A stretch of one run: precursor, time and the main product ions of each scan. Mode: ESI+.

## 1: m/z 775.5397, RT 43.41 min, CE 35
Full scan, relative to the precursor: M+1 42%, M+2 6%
- DOMINANT (above 20% of base peak): 613.4363 721.3165 757.3351
- INTERMEDIATE (5-20%): 611.3201 629.3727 697.0180 701.5541 703.5459 739.4291
- MINOR (below 5%): 619.1558

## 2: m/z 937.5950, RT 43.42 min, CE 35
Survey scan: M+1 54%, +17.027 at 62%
- DOMINANT (above 20% of base peak): 359.1241 468.7158 523.3660 540.9717 750.5408 833.3875 851.0064 919.6976

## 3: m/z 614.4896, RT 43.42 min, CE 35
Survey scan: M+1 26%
- DOMINANT (above 20% of base peak): 522.4861 540.4100 596.4092
- INTERMEDIATE (5-20%): 490.4315 503.5692 504.4517 518.5085 530.5326 544.5161 558.4739

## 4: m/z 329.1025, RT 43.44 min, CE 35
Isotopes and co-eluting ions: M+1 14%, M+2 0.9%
- DOMINANT (above 20% of base peak): 314.1171
- INTERMEDIATE (5-20%): 315.1190

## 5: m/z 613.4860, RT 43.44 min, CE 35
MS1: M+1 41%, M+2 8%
- DOMINANT (above 20% of base peak): 521.4429 539.5107 595.5238
- INTERMEDIATE (5-20%): 335.3063 337.2740 489.3376 503.3433 529.4641 543.4811 557.3740

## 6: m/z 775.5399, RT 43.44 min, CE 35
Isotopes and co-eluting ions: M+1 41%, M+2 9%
- DOMINANT (above 20% of base peak): 613.4474 739.3847 757.4007
- INTERMEDIATE (5-20%): 553.6209 637.3867 721.3123
- MINOR (below 5%): 505.6129 614.0617 655.4719 703.4693

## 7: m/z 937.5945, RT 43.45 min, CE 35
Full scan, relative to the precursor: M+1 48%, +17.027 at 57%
- DOMINANT (above 20% of base peak): 480.8049 566.6132 567.4011 593.2881 708.5421 773.4479 775.5121 830.3698
- INTERMEDIATE (5-20%): 740.2684 759.2407

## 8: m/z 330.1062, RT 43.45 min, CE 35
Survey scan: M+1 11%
- DOMINANT (above 20% of base peak): 315.1266
- INTERMEDIATE (5-20%): 314.2820
- MINOR (below 5%): 316.1983

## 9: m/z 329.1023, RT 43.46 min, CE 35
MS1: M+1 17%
- DOMINANT (above 20% of base peak): 314.1206
- INTERMEDIATE (5-20%): 315.0898

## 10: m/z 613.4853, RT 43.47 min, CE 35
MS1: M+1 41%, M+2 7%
- DOMINANT (above 20% of base peak): 521.5212 539.4487 595.3917
- INTERMEDIATE (5-20%): 335.4135 337.2475 489.3652 503.3723 517.3289 529.3134 543.4522

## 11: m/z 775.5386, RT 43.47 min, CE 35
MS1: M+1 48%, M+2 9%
- DOMINANT (above 20% of base peak): 553.4254 613.5835 721.4589 739.5029 757.3980
- INTERMEDIATE (5-20%): 554.1605 611.5557 655.5418 697.5615 703.6077

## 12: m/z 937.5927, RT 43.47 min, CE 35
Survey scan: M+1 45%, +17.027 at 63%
- DOMINANT (above 20% of base peak): 431.1506 566.4756 589.3925 654.6468 754.2888 803.9573 850.7253 905.5328 919.4448 921.7471

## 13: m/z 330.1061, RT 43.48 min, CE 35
- DOMINANT (above 20% of base peak): 314.9957
- MINOR (below 5%): 316.0447

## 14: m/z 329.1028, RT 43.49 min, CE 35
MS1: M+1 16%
- DOMINANT (above 20% of base peak): 314.0937
- INTERMEDIATE (5-20%): 315.1906

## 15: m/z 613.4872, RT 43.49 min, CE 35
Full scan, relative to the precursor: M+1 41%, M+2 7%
- DOMINANT (above 20% of base peak): 521.3815 539.3862 595.4869
- INTERMEDIATE (5-20%): 333.2222 335.2953 337.2991 503.4153 543.2844 557.5103 577.4914

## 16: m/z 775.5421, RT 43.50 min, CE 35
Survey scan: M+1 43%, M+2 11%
- DOMINANT (above 20% of base peak): 613.4941 721.4954 757.2289
- INTERMEDIATE (5-20%): 553.5004 611.4977 703.3501 739.2098
- MINOR (below 5%): 405.3719 554.1454 637.3621

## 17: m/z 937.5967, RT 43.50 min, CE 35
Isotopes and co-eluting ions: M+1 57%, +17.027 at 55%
- DOMINANT (above 20% of base peak): 372.2856 558.9600 679.7626 725.3138 786.4449 802.9588 894.0998 919.7876 923.5357
- INTERMEDIATE (5-20%): 429.2526

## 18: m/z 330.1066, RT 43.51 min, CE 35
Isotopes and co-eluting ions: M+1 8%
- DOMINANT (above 20% of base peak): 315.1371
- INTERMEDIATE (5-20%): 314.2827
- MINOR (below 5%): 316.1537

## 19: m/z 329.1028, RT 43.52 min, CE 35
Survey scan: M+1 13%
- DOMINANT (above 20% of base peak): 314.1276
- INTERMEDIATE (5-20%): 315.1621

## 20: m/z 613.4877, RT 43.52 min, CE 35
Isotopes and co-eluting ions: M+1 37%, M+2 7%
- DOMINANT (above 20% of base peak): 521.4937 539.4048 595.4709
- INTERMEDIATE (5-20%): 335.2947 337.2590 489.3705 503.4479 517.4959 543.4921 557.3947

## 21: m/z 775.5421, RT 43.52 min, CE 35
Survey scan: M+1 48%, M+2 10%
- DOMINANT (above 20% of base peak): 613.5710 739.4200 757.4387
- INTERMEDIATE (5-20%): 461.4388 553.7778 571.2286 595.5071 651.0123 697.2855 721.4910

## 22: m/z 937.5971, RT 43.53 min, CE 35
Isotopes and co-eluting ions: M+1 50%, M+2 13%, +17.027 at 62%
- DOMINANT (above 20% of base peak): 463.8652 469.0909 497.3270 515.5355 552.4869 715.2415 728.9003 775.6403 893.7224 918.8379

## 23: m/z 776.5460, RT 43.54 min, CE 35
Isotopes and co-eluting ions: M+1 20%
- DOMINANT (above 20% of base peak): 614.4458 758.3514
- INTERMEDIATE (5-20%): 546.2006 698.1411 702.2023 704.4348 722.1659 740.0068 740.6774 759.0882

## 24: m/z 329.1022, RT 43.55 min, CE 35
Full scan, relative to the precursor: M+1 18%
- DOMINANT (above 20% of base peak): 314.0919
- INTERMEDIATE (5-20%): 315.1926

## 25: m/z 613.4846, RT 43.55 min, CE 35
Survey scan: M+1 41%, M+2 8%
- DOMINANT (above 20% of base peak): 503.4018 521.4946 539.4865 595.4427
- INTERMEDIATE (5-20%): 335.2766 337.4102 489.3573 529.5052 557.4053 577.5200

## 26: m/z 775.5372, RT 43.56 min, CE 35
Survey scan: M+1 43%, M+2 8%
- DOMINANT (above 20% of base peak): 613.5607 721.6465 757.3389
- INTERMEDIATE (5-20%): 739.4532
- MINOR (below 5%): 442.9578 553.8969 607.4513 679.4225 697.0134 703.4453

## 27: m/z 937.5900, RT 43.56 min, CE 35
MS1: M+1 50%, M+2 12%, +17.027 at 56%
- DOMINANT (above 20% of base peak): 283.1430 431.3727 609.3046 623.2610 680.3529 760.9145 775.4937 776.7041 857.6191 920.6736

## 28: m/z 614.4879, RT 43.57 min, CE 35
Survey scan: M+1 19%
- DOMINANT (above 20% of base peak): 522.5020 540.5129 596.4304
- INTERMEDIATE (5-20%): 336.3387 490.4135 504.3770 530.3552 544.3237 558.4988 578.5496

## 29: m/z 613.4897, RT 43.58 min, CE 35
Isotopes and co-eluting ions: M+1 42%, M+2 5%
- DOMINANT (above 20% of base peak): 503.3918 521.3846 539.3962 595.4390
- INTERMEDIATE (5-20%): 333.3906 335.3734 337.2786 517.4343 557.5276 577.3982

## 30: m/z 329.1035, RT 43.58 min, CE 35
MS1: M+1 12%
- DOMINANT (above 20% of base peak): 314.1086
- INTERMEDIATE (5-20%): 315.1581

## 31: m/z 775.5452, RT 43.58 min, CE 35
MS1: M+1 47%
- DOMINANT (above 20% of base peak): 613.4683 739.4894 757.1596
- INTERMEDIATE (5-20%): 405.1862 553.7471 703.4783 721.5120 757.8069
- MINOR (below 5%): 443.2069 701.9168

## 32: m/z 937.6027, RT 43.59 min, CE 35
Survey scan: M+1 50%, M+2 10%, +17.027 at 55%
- DOMINANT (above 20% of base peak): 511.1580 658.7115 685.3766 710.7460 729.3411 743.5338 757.8014 777.7321 823.5652 917.0023

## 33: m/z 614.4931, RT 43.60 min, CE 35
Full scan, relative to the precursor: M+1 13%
- DOMINANT (above 20% of base peak): 522.4243 540.3851 596.4364
- INTERMEDIATE (5-20%): 489.9073 490.5684 504.4926 544.4665 558.4924 572.4388 578.4250

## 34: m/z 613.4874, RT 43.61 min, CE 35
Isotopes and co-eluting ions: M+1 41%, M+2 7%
- DOMINANT (above 20% of base peak): 503.3616 521.4747 539.3747 595.4069
- INTERMEDIATE (5-20%): 333.3444 335.2655 337.2589 489.3280 543.4109 557.5389

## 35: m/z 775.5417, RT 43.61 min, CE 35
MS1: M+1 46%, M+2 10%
- DOMINANT (above 20% of base peak): 613.4861 739.4534 757.2437
- INTERMEDIATE (5-20%): 595.3146 645.3323 655.5025 703.4841 721.5246
- MINOR (below 5%): 543.7336 637.3753

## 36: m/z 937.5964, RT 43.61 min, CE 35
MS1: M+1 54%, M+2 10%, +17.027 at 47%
- DOMINANT (above 20% of base peak): 394.1918 416.9818 485.4739 498.3948 517.5570 597.8622 685.5903 919.4109
- INTERMEDIATE (5-20%): 695.0418 849.3743

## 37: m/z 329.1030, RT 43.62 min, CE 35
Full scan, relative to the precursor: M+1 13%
- DOMINANT (above 20% of base peak): 314.0928
- INTERMEDIATE (5-20%): 315.1803

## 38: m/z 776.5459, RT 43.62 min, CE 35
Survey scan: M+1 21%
- DOMINANT (above 20% of base peak): 613.5895 614.5499 722.3442 740.3566 758.1778
- INTERMEDIATE (5-20%): 591.4876 656.5019 698.5866 701.8614 702.4698

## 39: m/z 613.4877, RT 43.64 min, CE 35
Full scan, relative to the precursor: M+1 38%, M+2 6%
- DOMINANT (above 20% of base peak): 503.4099 521.4199 539.4111 595.4453
- INTERMEDIATE (5-20%): 335.2231 489.3428 529.3345 543.5334 557.4355 577.5263

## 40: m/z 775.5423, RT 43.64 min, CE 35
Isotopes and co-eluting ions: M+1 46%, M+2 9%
- DOMINANT (above 20% of base peak): 613.5753 739.4803 757.2437
- INTERMEDIATE (5-20%): 558.6611 611.3901 697.4319 703.5580 721.5439
- MINOR (below 5%): 637.4395 665.4317

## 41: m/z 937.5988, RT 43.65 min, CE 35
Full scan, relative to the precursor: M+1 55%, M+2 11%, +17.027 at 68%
- DOMINANT (above 20% of base peak): 428.5186 473.7346 484.4083 643.7181 766.3774 779.5789 831.8735 877.4466 909.4171 919.2836

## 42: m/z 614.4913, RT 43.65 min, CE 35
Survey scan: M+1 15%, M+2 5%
- DOMINANT (above 20% of base peak): 522.4016 540.5701 596.5184
- INTERMEDIATE (5-20%): 335.3518 490.4862 504.3622 530.3892 544.2737 558.4796 578.4532

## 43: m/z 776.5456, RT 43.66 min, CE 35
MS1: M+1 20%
- DOMINANT (above 20% of base peak): 614.5269 758.3817
- INTERMEDIATE (5-20%): 488.6525 591.1700 613.4373 702.0872 722.2872 740.2631
- MINOR (below 5%): 571.0686 596.5071

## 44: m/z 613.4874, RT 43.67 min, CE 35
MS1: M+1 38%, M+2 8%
- DOMINANT (above 20% of base peak): 503.4814 521.3798 539.4533 595.4590
- INTERMEDIATE (5-20%): 335.2546 337.2841 489.4341 529.4462 557.4959 577.5236

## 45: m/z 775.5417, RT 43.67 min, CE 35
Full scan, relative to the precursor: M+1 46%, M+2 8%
- DOMINANT (above 20% of base peak): 613.5583 739.4647 757.2916
- INTERMEDIATE (5-20%): 685.5754 697.3934 703.4727 721.5461
- MINOR (below 5%): 595.2065 609.4016 611.2480

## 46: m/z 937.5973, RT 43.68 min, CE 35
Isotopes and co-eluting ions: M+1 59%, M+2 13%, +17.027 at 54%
- DOMINANT (above 20% of base peak): 589.5251 597.4429 600.1108 603.4788 613.3748 627.4993 757.0615 901.6685
- INTERMEDIATE (5-20%): 301.1141 876.5800

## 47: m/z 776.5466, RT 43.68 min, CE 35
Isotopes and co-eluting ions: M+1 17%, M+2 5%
- DOMINANT (above 20% of base peak): 613.6118 614.6035 740.4402 758.2950
- INTERMEDIATE (5-20%): 519.3265 564.4442 612.7612 702.1657 704.3902 759.3693

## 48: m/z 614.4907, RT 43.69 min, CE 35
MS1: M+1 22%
- DOMINANT (above 20% of base peak): 522.3876 540.4947 596.5145
- INTERMEDIATE (5-20%): 338.4092 490.4569 504.5245 530.3607 539.3419 558.3660 595.8583

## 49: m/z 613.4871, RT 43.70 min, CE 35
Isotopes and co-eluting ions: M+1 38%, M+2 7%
- DOMINANT (above 20% of base peak): 503.3760 521.3763 539.4743 595.3873
- INTERMEDIATE (5-20%): 335.3774 337.4139 475.3445 489.4123 529.4551 557.5239

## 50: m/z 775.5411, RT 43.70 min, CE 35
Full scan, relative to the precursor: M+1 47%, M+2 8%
- DOMINANT (above 20% of base peak): 613.5958 721.3278 739.4070 757.4528
- INTERMEDIATE (5-20%): 405.3474 537.4821 583.2625 595.5367 697.6178
- MINOR (below 5%): 687.7314

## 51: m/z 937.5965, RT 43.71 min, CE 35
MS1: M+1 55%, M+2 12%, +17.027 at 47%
- DOMINANT (above 20% of base peak): 477.1570 623.4276 880.6191 919.2523
- INTERMEDIATE (5-20%): 284.3167 405.4573 435.2942 918.4477 920.3070

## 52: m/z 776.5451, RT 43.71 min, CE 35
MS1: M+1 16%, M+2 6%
- DOMINANT (above 20% of base peak): 614.6218 740.4221
- INTERMEDIATE (5-20%): 378.2277 613.8289 638.5515 680.5291 722.4404 739.7856 758.0960 758.7592

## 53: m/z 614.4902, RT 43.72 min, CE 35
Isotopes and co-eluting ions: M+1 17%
- DOMINANT (above 20% of base peak): 522.5483 540.5273 596.5762
- INTERMEDIATE (5-20%): 490.3604 504.4807 521.7226 530.4098 544.5064 578.5437 595.9351

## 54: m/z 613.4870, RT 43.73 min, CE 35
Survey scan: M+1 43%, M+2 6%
- DOMINANT (above 20% of base peak): 503.5156 521.4299 539.5223 595.4125
- INTERMEDIATE (5-20%): 335.3834 337.3337 489.5308 517.4896 543.3972 557.4825

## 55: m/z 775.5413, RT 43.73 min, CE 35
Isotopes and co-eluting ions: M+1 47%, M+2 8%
- DOMINANT (above 20% of base peak): 613.5729 757.5239
- INTERMEDIATE (5-20%): 369.2124 611.6425 697.3893 701.7784 703.4972 721.3892 739.4687 756.8035

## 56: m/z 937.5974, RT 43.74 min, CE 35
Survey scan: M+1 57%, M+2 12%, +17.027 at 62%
- DOMINANT (above 20% of base peak): 375.1779 640.5611 675.4608 736.9975 744.3913 774.1288 866.7233 902.6169 909.5734 919.5220

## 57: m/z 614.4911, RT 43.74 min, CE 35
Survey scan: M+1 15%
- DOMINANT (above 20% of base peak): 522.4470 596.4518
- INTERMEDIATE (5-20%): 335.3145 490.4654 504.2555 530.3644 539.8807 540.5693 558.5483 578.4995

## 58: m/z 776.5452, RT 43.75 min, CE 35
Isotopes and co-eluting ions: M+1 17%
- DOMINANT (above 20% of base peak): 614.5577 702.0209 740.5620 758.2480
- INTERMEDIATE (5-20%): 406.3886 488.5609 522.3737 613.7792 676.3205 722.5980

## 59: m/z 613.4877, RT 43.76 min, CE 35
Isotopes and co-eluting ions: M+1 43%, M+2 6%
- DOMINANT (above 20% of base peak): 503.3870 521.4276 539.3729 595.4452
- INTERMEDIATE (5-20%): 335.2892 337.3372 489.3745 543.5573 557.4307 577.4329

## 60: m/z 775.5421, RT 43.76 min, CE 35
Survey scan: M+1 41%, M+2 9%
- DOMINANT (above 20% of base peak): 613.6063 757.3244
- INTERMEDIATE (5-20%): 405.3413 488.7183 595.4611 721.5074 739.3631
- MINOR (below 5%): 461.2626 611.5580 701.7276

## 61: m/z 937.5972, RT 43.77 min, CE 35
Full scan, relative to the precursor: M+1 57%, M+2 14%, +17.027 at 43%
- DOMINANT (above 20% of base peak): 416.8994 495.9326 578.1753 612.9589 613.8644 780.8400
- INTERMEDIATE (5-20%): 476.5205 680.1276 775.3676 838.7085

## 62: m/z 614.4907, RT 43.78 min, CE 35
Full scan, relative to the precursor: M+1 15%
- DOMINANT (above 20% of base peak): 522.3995 596.5159
- INTERMEDIATE (5-20%): 490.2889 504.4359 521.5954 539.9967 540.6016 544.4644 558.5010 578.5279

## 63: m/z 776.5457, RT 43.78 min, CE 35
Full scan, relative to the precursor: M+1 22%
- DOMINANT (above 20% of base peak): 613.7864 614.5804 722.4675 740.4086 758.3405
- INTERMEDIATE (5-20%): 444.3919 626.4847 698.3345 702.2787 704.5896

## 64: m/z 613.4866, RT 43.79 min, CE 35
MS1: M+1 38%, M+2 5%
- DOMINANT (above 20% of base peak): 503.3834 521.5236 539.5499 595.4310
- INTERMEDIATE (5-20%): 335.3900 337.2928 489.4298 529.4632 543.4262 557.4636

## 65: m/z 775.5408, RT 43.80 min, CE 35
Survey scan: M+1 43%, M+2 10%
- DOMINANT (above 20% of base peak): 613.4987 757.3643
- INTERMEDIATE (5-20%): 595.5909 611.3412 663.3813 701.9284 703.5580 721.4506 739.2639
- MINOR (below 5%): 489.8466

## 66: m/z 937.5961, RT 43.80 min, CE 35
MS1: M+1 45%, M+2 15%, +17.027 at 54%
- DOMINANT (above 20% of base peak): 371.2314 440.1844 475.1987 659.1115 767.5068 815.1573 909.7407 919.6130
- INTERMEDIATE (5-20%): 775.7433

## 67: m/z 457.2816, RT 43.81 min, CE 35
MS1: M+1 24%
- DOMINANT (above 20% of base peak): 197.0830 285.1356 369.2386
- INTERMEDIATE (5-20%): 214.9860 281.1053 350.8218
- MINOR (below 5%): 137.1053 155.1926 266.8795

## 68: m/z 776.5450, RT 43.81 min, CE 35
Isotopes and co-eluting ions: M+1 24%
- DOMINANT (above 20% of base peak): 613.8803 614.5380 702.3277 722.5190 740.6562 758.4301
- INTERMEDIATE (5-20%): 363.3387 404.1344 656.3548 664.9832

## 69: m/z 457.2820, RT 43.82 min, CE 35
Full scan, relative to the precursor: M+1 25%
- DOMINANT (above 20% of base peak): 196.9249 285.0660 369.1426
- INTERMEDIATE (5-20%): 215.1646 281.0747 350.8949
- MINOR (below 5%): 155.2011

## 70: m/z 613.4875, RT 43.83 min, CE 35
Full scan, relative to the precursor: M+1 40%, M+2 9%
- DOMINANT (above 20% of base peak): 521.5209 539.4094 595.5398
- INTERMEDIATE (5-20%): 333.3176 337.3269 489.3806 503.4583 529.3409 543.4551 577.4867

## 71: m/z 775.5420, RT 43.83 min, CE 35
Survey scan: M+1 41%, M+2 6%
- DOMINANT (above 20% of base peak): 613.4705 739.5816 757.3900
- INTERMEDIATE (5-20%): 570.4620 611.5602 637.4188 663.7225 697.3091 721.3824
- MINOR (below 5%): 405.4397

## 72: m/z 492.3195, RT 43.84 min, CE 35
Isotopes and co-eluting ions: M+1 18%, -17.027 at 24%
- DOMINANT (above 20% of base peak): 457.0323
- INTERMEDIATE (5-20%): 263.1408 285.2388 350.8273 351.8053 381.1397 387.2124 456.4220 474.5160
- MINOR (below 5%): 464.2584

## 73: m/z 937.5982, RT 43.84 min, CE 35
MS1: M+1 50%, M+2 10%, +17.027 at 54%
- DOMINANT (above 20% of base peak): 661.1946 828.9479 909.8300
- INTERMEDIATE (5-20%): 356.2544 471.4387 528.9946 547.2308 639.6357 739.4374 863.3869

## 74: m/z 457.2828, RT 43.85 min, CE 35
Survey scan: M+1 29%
- DOMINANT (above 20% of base peak): 196.9968 285.1494 369.1772
- INTERMEDIATE (5-20%): 215.0497 280.9750 350.8052
- MINOR (below 5%): 137.1430 155.1732 266.9178

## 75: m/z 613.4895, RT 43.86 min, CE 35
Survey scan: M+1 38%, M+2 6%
- DOMINANT (above 20% of base peak): 521.4372 539.5344 595.4070
- INTERMEDIATE (5-20%): 335.3535 337.2487 489.3598 503.3857 529.5253 557.5067 577.4816

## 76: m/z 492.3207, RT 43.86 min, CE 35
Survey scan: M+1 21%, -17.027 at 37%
- DOMINANT (above 20% of base peak): 456.8689
- MINOR (below 5%): 285.0429 387.1789 474.2712

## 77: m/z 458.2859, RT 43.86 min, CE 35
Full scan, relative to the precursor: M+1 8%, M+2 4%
- DOMINANT (above 20% of base peak): 196.9410 198.0300 285.0682 286.1079 369.3416 370.2266
- INTERMEDIATE (5-20%): 215.1704 282.0611 351.4307 352.0873

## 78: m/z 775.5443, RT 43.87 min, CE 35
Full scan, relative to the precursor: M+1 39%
- DOMINANT (above 20% of base peak): 613.5132 757.3255
- INTERMEDIATE (5-20%): 637.5027 645.2664 697.4136 721.3984 739.4323
- MINOR (below 5%): 463.2004 609.5892 703.6661

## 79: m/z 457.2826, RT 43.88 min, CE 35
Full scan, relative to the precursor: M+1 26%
- DOMINANT (above 20% of base peak): 197.0425 285.1881 369.1624
- INTERMEDIATE (5-20%): 215.1280 281.1704 350.8644
- MINOR (below 5%): 131.0377 137.1540 155.0868 267.0574

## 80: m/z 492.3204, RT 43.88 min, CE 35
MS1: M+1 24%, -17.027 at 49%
- DOMINANT (above 20% of base peak): 456.9153
- INTERMEDIATE (5-20%): 285.2425 381.4210 456.2492
- MINOR (below 5%): 170.9500 474.0532 474.8178

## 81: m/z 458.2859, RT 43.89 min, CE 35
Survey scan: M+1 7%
- DOMINANT (above 20% of base peak): 197.0124 198.0411 285.0973 286.0930 369.1792 370.1982
- INTERMEDIATE (5-20%): 215.1958 282.0267 352.0136
- MINOR (below 5%): 351.1510

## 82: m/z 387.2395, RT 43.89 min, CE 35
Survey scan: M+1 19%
- DOMINANT (above 20% of base peak): 215.1763 299.1856 369.3190
- INTERMEDIATE (5-20%): 127.1289 196.9113
- MINOR (below 5%): 155.0914 281.1426 368.6785

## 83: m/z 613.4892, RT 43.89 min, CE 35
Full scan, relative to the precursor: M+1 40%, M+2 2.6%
- DOMINANT (above 20% of base peak): 503.4545 521.4774 539.4859 595.4661
- INTERMEDIATE (5-20%): 337.2697 489.4411 517.4272 529.3586 543.4249 557.4583

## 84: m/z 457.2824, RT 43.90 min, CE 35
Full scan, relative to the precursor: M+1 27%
- DOMINANT (above 20% of base peak): 197.0808 285.1915 369.2521
- INTERMEDIATE (5-20%): 215.1272 281.0171 350.9790
- MINOR (below 5%): 131.0587 263.2261

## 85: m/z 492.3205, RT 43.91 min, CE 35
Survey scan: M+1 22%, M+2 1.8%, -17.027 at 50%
- DOMINANT (above 20% of base peak): 285.2498 350.7993 351.8425 369.1505 381.2660 456.9665 474.4973
- INTERMEDIATE (5-20%): 287.2683 294.0775 370.1007

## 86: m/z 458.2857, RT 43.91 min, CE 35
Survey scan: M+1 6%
- DOMINANT (above 20% of base peak): 196.9637 197.9964 285.1131 286.0518 369.1631 370.2390
- INTERMEDIATE (5-20%): 282.0766 351.9378
- MINOR (below 5%): 216.0689 281.2162

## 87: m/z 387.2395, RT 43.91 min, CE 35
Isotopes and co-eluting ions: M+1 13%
- DOMINANT (above 20% of base peak): 215.0587 299.1918 369.1937
- INTERMEDIATE (5-20%): 127.1142 137.1330 197.0781 281.1237
- MINOR (below 5%): 238.8338

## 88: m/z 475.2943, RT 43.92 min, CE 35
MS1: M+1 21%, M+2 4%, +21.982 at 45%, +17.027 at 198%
- DOMINANT (above 20% of base peak): 225.1435 254.3067 345.1985 363.2692 371.6706 385.4684 405.2076 439.4051 457.0800 466.4557

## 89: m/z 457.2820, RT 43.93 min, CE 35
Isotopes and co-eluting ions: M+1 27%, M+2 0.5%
- DOMINANT (above 20% of base peak): 196.9828 285.1939 369.1163
- INTERMEDIATE (5-20%): 215.0704 281.0698 350.9596
- MINOR (below 5%): 137.1637 155.1534 266.7586

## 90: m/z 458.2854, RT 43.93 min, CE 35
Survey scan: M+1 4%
- DOMINANT (above 20% of base peak): 197.0132 198.1220 285.1214 286.1907 369.2051 370.2283
- INTERMEDIATE (5-20%): 215.1288 282.1446 351.2470 352.0193

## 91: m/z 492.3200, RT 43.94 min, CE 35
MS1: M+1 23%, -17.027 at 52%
- DOMINANT (above 20% of base peak): 457.0934
- INTERMEDIATE (5-20%): 328.1800 350.7433 381.2953
- MINOR (below 5%): 171.1228 243.1394 285.0034 296.1935 455.9500 474.2813

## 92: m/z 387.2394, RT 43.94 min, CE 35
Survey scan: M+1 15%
- DOMINANT (above 20% of base peak): 215.1019 299.1094 369.2588
- INTERMEDIATE (5-20%): 127.1360 197.0219 281.1470

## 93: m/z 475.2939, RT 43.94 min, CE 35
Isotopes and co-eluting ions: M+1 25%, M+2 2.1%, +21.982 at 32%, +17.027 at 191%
- DOMINANT (above 20% of base peak): 195.1574 261.0833 365.3815 401.2810 457.2910 466.4748
- INTERMEDIATE (5-20%): 207.1673 221.1896 347.2998 447.3017

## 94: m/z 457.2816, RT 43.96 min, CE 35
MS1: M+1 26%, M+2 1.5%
- DOMINANT (above 20% of base peak): 197.0585 285.1356 369.0871
- INTERMEDIATE (5-20%): 215.0719 281.0678 350.8133
- MINOR (below 5%): 155.0945 266.8768

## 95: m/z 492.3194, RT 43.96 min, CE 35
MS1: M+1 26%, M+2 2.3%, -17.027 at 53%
- DOMINANT (above 20% of base peak): 456.8493
- INTERMEDIATE (5-20%): 285.1688
- MINOR (below 5%): 243.2315 350.8320 381.1245 387.1197

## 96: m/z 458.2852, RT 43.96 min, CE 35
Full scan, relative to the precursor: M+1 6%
- DOMINANT (above 20% of base peak): 197.0375 198.0736 285.1316 286.1206 369.0910 370.2012
- INTERMEDIATE (5-20%): 214.9687 351.9238
- MINOR (below 5%): 282.0724 350.8478

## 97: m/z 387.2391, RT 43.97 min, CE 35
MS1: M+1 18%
- DOMINANT (above 20% of base peak): 215.1068 299.2278 369.2318
- INTERMEDIATE (5-20%): 127.1177
- MINOR (below 5%): 137.1397 155.1946 197.0736 281.0189

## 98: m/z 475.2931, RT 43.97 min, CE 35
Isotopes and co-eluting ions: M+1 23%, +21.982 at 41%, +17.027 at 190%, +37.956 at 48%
- DOMINANT (above 20% of base peak): 279.2997 363.3427 383.2879 401.4885 402.2246 404.0227 407.1562 415.7748 457.3927 458.1667

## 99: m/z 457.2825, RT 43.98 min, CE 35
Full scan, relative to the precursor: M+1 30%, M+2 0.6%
- DOMINANT (above 20% of base peak): 197.0505 285.0658 369.1172
- INTERMEDIATE (5-20%): 215.0950 350.9269
- MINOR (below 5%): 131.0187 155.1237 263.2507 266.9841 281.1423

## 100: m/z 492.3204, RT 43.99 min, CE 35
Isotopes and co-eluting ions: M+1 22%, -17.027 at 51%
- DOMINANT (above 20% of base peak): 456.9626
- INTERMEDIATE (5-20%): 456.3397
- MINOR (below 5%): 285.1569

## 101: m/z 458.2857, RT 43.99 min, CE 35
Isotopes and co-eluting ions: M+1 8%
- DOMINANT (above 20% of base peak): 196.9775 198.0034 285.0743 286.1532 369.3817 370.1804
- INTERMEDIATE (5-20%): 215.1248 282.1884 351.9181
- MINOR (below 5%): 315.0355

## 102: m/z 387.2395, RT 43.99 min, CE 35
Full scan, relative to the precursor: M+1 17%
- DOMINANT (above 20% of base peak): 215.1671 299.1461 369.1849
- INTERMEDIATE (5-20%): 155.1343 196.9984 281.0575
- MINOR (below 5%): 238.8678

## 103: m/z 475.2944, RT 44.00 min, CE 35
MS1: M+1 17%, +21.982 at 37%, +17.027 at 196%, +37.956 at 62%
- DOMINANT (above 20% of base peak): 195.0392 206.9206 215.2395 222.2773 313.3278 456.8531 457.7038 466.2199
- INTERMEDIATE (5-20%): 223.2039 421.1863

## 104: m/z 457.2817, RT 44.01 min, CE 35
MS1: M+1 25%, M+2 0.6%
- DOMINANT (above 20% of base peak): 196.9564 285.1297 369.2200
- INTERMEDIATE (5-20%): 215.0330 281.1782 350.9392
- MINOR (below 5%): 137.1117 263.3256 267.0083

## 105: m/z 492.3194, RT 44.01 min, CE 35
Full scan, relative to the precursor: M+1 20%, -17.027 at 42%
- DOMINANT (above 20% of base peak): 243.2356 299.9213 320.9735 352.3675 381.3119 382.2314 410.3830 421.3806 457.1357 474.5247

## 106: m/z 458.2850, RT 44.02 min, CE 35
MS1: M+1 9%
- DOMINANT (above 20% of base peak): 196.9574 198.0960 285.0937 286.1926 369.1547 370.2185
- INTERMEDIATE (5-20%): 282.2483 351.8028 427.2239
- MINOR (below 5%): 315.1005

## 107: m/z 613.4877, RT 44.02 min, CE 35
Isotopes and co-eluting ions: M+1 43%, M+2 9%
- DOMINANT (above 20% of base peak): 503.3591 521.4429 539.4109 595.4625
- INTERMEDIATE (5-20%): 335.3642 337.3831 448.3201 489.3514 543.4003 557.4514

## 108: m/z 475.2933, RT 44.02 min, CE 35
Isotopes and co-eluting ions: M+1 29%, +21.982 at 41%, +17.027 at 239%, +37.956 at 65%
- DOMINANT (above 20% of base peak): 195.0963 270.8919 336.0547 371.6509 377.2229 383.1639 415.3748 457.3259 458.3620 466.8014

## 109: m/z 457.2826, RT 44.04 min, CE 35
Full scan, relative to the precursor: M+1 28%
- DOMINANT (above 20% of base peak): 196.9722 285.1710 369.1435
- INTERMEDIATE (5-20%): 215.1189 281.0932 350.7903
- MINOR (below 5%): 155.0079 266.7341

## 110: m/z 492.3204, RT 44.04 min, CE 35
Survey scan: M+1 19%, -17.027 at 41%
- DOMINANT (above 20% of base peak): 456.8798
- INTERMEDIATE (5-20%): 285.0236
- MINOR (below 5%): 369.0746 381.2458 386.7640 474.7199

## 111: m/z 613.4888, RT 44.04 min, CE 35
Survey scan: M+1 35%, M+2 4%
- DOMINANT (above 20% of base peak): 503.5420 521.3938 539.4821 595.4062
- INTERMEDIATE (5-20%): 335.3474 337.2869 448.1977 489.3253 557.4188 577.4634

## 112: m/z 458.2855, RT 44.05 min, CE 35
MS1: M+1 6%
- DOMINANT (above 20% of base peak): 197.0509 198.0760 285.0663 286.1953 369.3979 370.2383 427.1736
- INTERMEDIATE (5-20%): 282.0518 315.1112 351.9991

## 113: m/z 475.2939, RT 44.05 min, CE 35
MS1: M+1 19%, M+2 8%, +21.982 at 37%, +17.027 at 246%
- DOMINANT (above 20% of base peak): 195.1158 291.0348 336.2032 367.2501 457.3503
- INTERMEDIATE (5-20%): 223.2513 368.6954 383.3787 430.7030 466.6508

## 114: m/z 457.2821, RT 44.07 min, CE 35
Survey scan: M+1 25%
- DOMINANT (above 20% of base peak): 197.0900 285.1665 369.2269
- INTERMEDIATE (5-20%): 281.0820 350.9005
- MINOR (below 5%): 131.0448 155.1462 183.1487 215.1191 355.1683

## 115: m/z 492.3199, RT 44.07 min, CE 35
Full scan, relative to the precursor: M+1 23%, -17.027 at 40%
- DOMINANT (above 20% of base peak): 350.8623 456.8891
- INTERMEDIATE (5-20%): 285.0569 350.1157 351.9008
- MINOR (below 5%): 381.1523 387.1055 421.2457 473.9637 474.8209

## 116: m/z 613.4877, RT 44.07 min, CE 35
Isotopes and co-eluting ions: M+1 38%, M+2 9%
- DOMINANT (above 20% of base peak): 503.4031 521.4544 595.4631
- INTERMEDIATE (5-20%): 333.2988 335.3419 337.2776 448.2432 489.5174 539.4975 557.4835

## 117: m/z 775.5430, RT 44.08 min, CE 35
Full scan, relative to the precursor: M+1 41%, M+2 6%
- DOMINANT (above 20% of base peak): 613.4759 701.8975 721.6176 739.4301 757.2187
- INTERMEDIATE (5-20%): 488.2820 538.1890 595.3361 634.4083 766.3809

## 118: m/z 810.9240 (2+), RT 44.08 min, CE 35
- DOMINANT (above 20% of base peak): 680.0082 736.5838
- INTERMEDIATE (5-20%): 665.9698 722.6872 727.6614 737.5159 788.0854 1164.4984 1165.5869 1222.5457

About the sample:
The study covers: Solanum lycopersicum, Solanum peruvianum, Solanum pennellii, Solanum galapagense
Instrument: LTQ-FT (Thermo Fisher Scientific)
Run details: tissue: fruit; organism: Solanum pennellii; cultivar: LA0716
Dataset: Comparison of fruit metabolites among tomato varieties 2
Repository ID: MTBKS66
